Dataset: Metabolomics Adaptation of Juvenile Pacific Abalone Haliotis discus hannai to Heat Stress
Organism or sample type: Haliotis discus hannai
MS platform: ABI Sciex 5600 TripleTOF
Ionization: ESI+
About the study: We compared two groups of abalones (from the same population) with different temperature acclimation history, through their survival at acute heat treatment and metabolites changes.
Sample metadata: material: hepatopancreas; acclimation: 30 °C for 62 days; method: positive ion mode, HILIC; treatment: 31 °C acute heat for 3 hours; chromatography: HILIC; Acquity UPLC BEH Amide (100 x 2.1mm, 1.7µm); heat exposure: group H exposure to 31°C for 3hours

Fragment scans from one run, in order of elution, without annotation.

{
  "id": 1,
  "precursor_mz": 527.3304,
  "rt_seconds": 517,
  "ions": {"89.0628": 33,"112.1147": 67,"126.0623": 33,"157.1365": 67,"196.1329": 33,"197.1004": 33,"198.1573": 33,"209.1154": 33,"210.1551": 33,"257.1998": 67,"259.1642": 67,"291.2181": 67,"309.2343": 100,"337.2182": 67,"353.2145": 67,"355.2166": 67,"454.3367": 67,"491.3559": 67}
}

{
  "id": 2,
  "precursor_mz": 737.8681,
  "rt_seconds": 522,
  "ions": {"70.0666": 4,"110.0722": 4,"432.2662": 2,"493.2610": 2,"529.8701": 2,"551.9263": 2,"573.8228": 2,"591.2386": 2,"595.9874": 4,"599.8668": 2,"611.8588": 2,"615.8488": 2,"616.8745": 2,"618.0093": 4,"633.3417": 2,"678.0230": 4,"693.8337": 4,"737.8597": 100}
}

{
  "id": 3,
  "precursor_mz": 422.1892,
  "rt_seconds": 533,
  "ions": {"46.0680": 100,"59.0649": 64,"70.0665": 64,"71.0865": 64,"99.0796": 64,"111.0458": 64,"127.1135": 64,"128.9580": 64,"149.0244": 64,"179.1079": 64,"195.1263": 64,"196.1917": 64,"223.1345": 64,"226.1421": 64,"240.1280": 64,"260.1444": 64,"278.1519": 64,"404.2064": 100}
}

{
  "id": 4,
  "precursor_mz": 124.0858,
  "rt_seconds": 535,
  "ions": {"42.0361": 100}
}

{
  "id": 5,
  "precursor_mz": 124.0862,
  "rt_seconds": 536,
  "ions": {"42.0361": 100}
}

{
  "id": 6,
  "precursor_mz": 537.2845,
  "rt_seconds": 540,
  "ions": {"73.0489": 14,"147.0685": 25,"148.0671": 21,"221.0886": 9,"222.0948": 9,"223.0655": 6,"224.0656": 10,"281.0518": 94,"282.0516": 100,"299.0641": 7,"300.0588": 11,"327.9591": 6,"341.0171": 10,"342.0117": 22,"415.0313": 10,"416.0310": 52,"504.0967": 28,"537.2906": 32}
}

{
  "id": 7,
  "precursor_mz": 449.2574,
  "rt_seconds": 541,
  "ions": {"71.0865": 33,"85.1001": 33,"86.1064": 33,"100.1161": 33,"150.0245": 33,"175.1190": 86,"223.1430": 67,"224.1265": 33,"226.1655": 52,"249.1615": 52,"266.1649": 33,"302.1435": 33,"322.2478": 33,"329.0490": 33,"339.2752": 33,"369.2004": 67,"386.2195": 52,"431.2994": 100}
}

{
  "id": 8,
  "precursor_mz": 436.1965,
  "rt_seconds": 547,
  "ions": {"46.0680": 100,"57.0721": 10,"70.0665": 10,"71.0912": 10,"84.0842": 10,"85.1052": 16,"113.0958": 10,"114.0903": 10,"129.1033": 16,"149.0244": 73,"159.0303": 10,"167.0395": 10,"210.1487": 10,"211.1522": 16,"226.1950": 10,"235.1306": 10,"249.1592": 10,"264.1648": 10}
}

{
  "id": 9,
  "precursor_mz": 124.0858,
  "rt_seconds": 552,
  "ions": {"42.0361": 100}
}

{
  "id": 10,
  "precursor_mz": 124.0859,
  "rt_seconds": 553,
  "ions": {"42.0370": 100}
}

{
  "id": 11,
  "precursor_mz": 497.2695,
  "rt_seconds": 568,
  "ions": {"85.1026": 50,"89.0600": 79,"90.0681": 50,"98.0973": 50,"114.0888": 50,"128.9564": 79,"177.1125": 50,"204.1098": 50,"208.1348": 50,"210.1528": 50,"255.1752": 50,"256.9719": 50,"267.1285": 50,"282.1244": 50,"318.1640": 50,"335.1900": 50,"338.9774": 50,"462.2510": 100}
}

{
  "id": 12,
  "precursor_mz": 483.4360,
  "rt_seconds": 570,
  "ions": {"98.1029": 26,"99.0852": 17,"114.0947": 35,"133.0934": 26,"134.0907": 17,"195.1282": 17,"210.1486": 26,"225.1626": 35,"227.1808": 17,"240.1236": 26,"242.1399": 35,"283.1733": 17,"284.1839": 17,"321.2167": 26,"337.2099": 26,"338.2404": 26,"354.2394": 26,"465.2983": 100}
}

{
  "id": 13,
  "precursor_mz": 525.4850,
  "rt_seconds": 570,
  "ions": {"70.0688": 50,"98.0903": 50,"110.0735": 100,"114.0932": 50,"127.0897": 100,"187.0995": 50,"198.1471": 50,"208.1225": 50,"210.1547": 50,"218.0917": 50,"224.0842": 50,"228.1583": 100,"237.1691": 50,"267.1422": 50,"311.2412": 100,"337.1609": 100,"480.3131": 100,"507.2401": 100}
}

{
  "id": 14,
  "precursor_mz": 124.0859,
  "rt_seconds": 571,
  "ions": {"42.0361": 100}
}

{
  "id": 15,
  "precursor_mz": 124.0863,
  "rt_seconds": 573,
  "ions": {"42.0369": 100}
}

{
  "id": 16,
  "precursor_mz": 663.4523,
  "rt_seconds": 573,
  "ions": {"100.0835": 16,"114.0916": 16,"128.0690": 16,"171.0772": 14,"173.1198": 14,"184.1376": 14,"194.1184": 14,"212.1352": 16,"274.2747": 32,"383.1567": 16,"495.2530": 32,"500.8353": 14,"551.3342": 48,"585.7521": 16,"602.9395": 16,"607.3885": 80,"631.3508": 16,"663.4567": 100}
}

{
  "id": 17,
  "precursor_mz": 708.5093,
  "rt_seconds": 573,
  "ions": {"46.0670": 12,"495.2593": 6,"551.3210": 9,"607.3746": 25,"663.4386": 100}
}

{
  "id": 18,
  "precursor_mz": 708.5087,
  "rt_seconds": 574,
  "ions": {"46.0670": 5,"551.3181": 8,"607.3923": 32,"663.4427": 100}
}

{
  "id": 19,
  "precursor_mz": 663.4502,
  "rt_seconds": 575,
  "ions": {"136.0652": 9,"137.0670": 5,"495.2596": 22,"551.3148": 74,"567.8389": 5,"585.7797": 7,"607.3785": 94,"627.7794": 9,"663.4499": 100}
}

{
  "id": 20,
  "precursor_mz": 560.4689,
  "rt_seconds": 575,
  "ions": {"46.0718": 100,"95.0920": 86,"133.0820": 86,"159.1206": 86,"167.0830": 86,"185.7736": 86,"211.1990": 86,"231.1738": 86,"244.1997": 86,"256.1974": 100,"261.1856": 86,"329.2296": 100,"464.7739": 100,"479.2971": 100,"480.7935": 100,"524.7996": 100,"543.2637": 100,"560.4658": 100}
}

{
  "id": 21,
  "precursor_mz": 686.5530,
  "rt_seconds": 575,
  "ions": {"46.0727": 50,"207.0332": 25,"221.0861": 75,"227.0516": 50,"281.0513": 25,"296.1012": 25,"341.0294": 50,"342.0293": 25,"355.0677": 50,"356.0613": 50,"357.0564": 50,"413.2803": 50,"429.0925": 75,"430.0945": 75,"431.0888": 100,"523.4709": 50,"607.3958": 50,"663.4390": 100}
}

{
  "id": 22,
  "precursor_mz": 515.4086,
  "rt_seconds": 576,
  "ions": {"71.0852": 20,"89.0082": 20,"101.0673": 20,"143.0167": 80,"161.0337": 20,"172.1174": 20,"226.1504": 20,"227.1447": 20,"228.1603": 20,"237.1495": 20,"239.0990": 20,"249.1568": 20,"325.2057": 20,"326.2582": 20,"354.2420": 40,"425.3195": 40,"452.3192": 80,"470.3315": 100}
}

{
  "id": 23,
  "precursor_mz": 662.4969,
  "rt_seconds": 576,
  "ions": {"136.0685": 20,"172.1210": 7,"269.2479": 7,"283.2654": 13,"522.8024": 7,"524.8253": 7,"540.7773": 7,"542.7922": 7,"546.8168": 7,"566.7745": 7,"584.7666": 7,"608.8096": 13,"616.4059": 7,"617.3447": 7,"626.7516": 7,"626.9029": 7,"632.2094": 7,"662.4910": 100}
}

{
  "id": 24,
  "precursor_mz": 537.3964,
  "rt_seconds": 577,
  "ions": {"73.0488": 12,"147.0666": 56,"148.0669": 16,"167.0776": 12,"221.0820": 12,"223.0672": 8,"281.0514": 100,"281.2941": 8,"282.0535": 76,"282.2801": 8,"299.0685": 8,"300.0608": 16,"327.9815": 12,"341.0114": 12,"342.0164": 16,"415.0307": 12,"416.0276": 75,"504.1086": 24}
}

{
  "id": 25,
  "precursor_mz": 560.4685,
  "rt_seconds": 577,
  "ions": {"46.0680": 100,"117.0953": 40,"143.0151": 20,"147.1160": 20,"281.0490": 20,"282.0559": 60,"356.8229": 20,"416.0190": 20,"438.7878": 20,"440.9540": 20,"446.8191": 20,"464.8377": 20,"480.7875": 20,"482.8171": 20,"504.1054": 20,"515.3045": 20,"524.7547": 20,"537.3777": 40}
}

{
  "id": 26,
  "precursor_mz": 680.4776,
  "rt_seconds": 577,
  "ions": {"551.3116": 8,"607.3821": 51,"663.4465": 100}
}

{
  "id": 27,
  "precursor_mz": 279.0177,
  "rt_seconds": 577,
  "ions": {"57.0721": 13,"149.0243": 100,"201.0457": 9}
}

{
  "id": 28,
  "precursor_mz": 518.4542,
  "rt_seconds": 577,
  "ions": {"43.0295": 29,"45.0361": 29,"45.9326": 29,"46.0661": 33,"57.0742": 29,"71.0864": 29,"83.0884": 29,"89.0600": 100,"97.1033": 29,"123.1367": 29,"149.0243": 100,"151.1004": 100,"214.1501": 67,"437.2849": 33,"440.8271": 67,"455.3160": 33,"473.3444": 33,"500.8672": 33}
}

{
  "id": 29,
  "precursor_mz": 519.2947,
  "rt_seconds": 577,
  "ions": {"89.0587": 86,"151.0952": 86,"180.8971": 86,"201.1333": 86,"236.1249": 86,"243.9275": 86,"261.0676": 86,"272.1357": 86,"277.1566": 86,"281.0490": 100,"292.9565": 86,"321.1084": 86,"331.1449": 86,"338.8687": 100,"354.9116": 86,"364.8550": 86,"456.2850": 100,"474.3110": 100}
}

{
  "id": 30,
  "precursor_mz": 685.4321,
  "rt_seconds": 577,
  "ions": {"161.0230": 10,"207.0353": 10,"221.0841": 41,"222.0903": 10,"281.0467": 10,"282.0488": 20,"296.1182": 10,"341.0140": 31,"342.0112": 31,"355.0652": 41,"356.0694": 31,"400.9975": 20,"401.9746": 10,"429.0898": 59,"430.0771": 100,"446.1006": 10,"547.7900": 10,"607.7493": 10}
}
